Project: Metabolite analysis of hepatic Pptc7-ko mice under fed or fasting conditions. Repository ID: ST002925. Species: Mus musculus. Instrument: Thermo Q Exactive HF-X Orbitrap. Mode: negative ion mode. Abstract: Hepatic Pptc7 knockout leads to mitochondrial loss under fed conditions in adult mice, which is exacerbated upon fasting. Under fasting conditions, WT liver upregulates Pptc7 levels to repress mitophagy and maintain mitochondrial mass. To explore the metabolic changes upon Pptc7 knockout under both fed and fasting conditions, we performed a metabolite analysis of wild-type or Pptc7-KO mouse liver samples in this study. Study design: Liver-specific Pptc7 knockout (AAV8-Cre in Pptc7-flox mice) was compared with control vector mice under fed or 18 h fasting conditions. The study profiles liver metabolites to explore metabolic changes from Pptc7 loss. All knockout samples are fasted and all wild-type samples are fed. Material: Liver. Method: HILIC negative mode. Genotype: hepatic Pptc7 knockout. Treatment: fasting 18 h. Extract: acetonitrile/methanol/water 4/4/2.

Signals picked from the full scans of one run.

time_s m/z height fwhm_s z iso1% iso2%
202 244.0591 6.7e5 17 - - -
202 200.0558 2.4e6 18 1 11 -
202 509.1134 1.9e6 9 - - -
202 140.0344 1.3e6 19 - - -
202 281.0357 1.1e6 30 - - -
202 347.0469 7.6e5 19 - - -
202 591.1166 5.9e5 9 - - -
203 303.0287 1.3e6 10 - - -
203 328.0396 8.5e5 16 - - -
203 462.9549 5.7e5 10 - - -
204 119.9751 2.9e6 25 - - -
204 331.0780 2.3e6 13 1 11 -
204 210.0435 1.8e6 37 - - -
204 347.1092 1.7e6 12 1 18 -
204 458.9834 8.6e5 13 - - -
204 407.0681 8.6e5 13 - - -
204 242.8166 7.5e5 7 - - -
204 168.0328 5.5e5 18 - - -
204 84.9501 2.9e6 35 - - -
204 124.0063 1.2e6 28 - - -
204 283.1911 1.2e6 17 1 21 -
204 416.1671 7.3e5 19 - - -
205 245.0774 1.9e6 15 1 11 -
206 91.0291 9.3e5 7 - - -
207 116.9275 3.8e6 105 - - -
208 91.0291 9.4e5 6 - - -
210 169.0110 6.1e5 26 - - -
211 186.1128 8.8e5 30 - - -
212 112.0506 1.8e6 24 - - -
213 124.0006 2.0e6 69 - - -
213 197.0423 1.1e6 20 - - -
213 234.9285 6.8e5 41 - - -
213 168.0151 5.6e5 9 - - -
214 396.9305 8.0e5 64 - - -
214 167.9309 5.4e5 23 - - -
215 164.0569 8.6e5 21 - - -
215 146.8495 8.6e5 8 - - -
215 140.9075 8.1e5 13 - - -
215 154.8758 7.3e5 8 - - -
215 147.0790 5.7e5 6 - - -
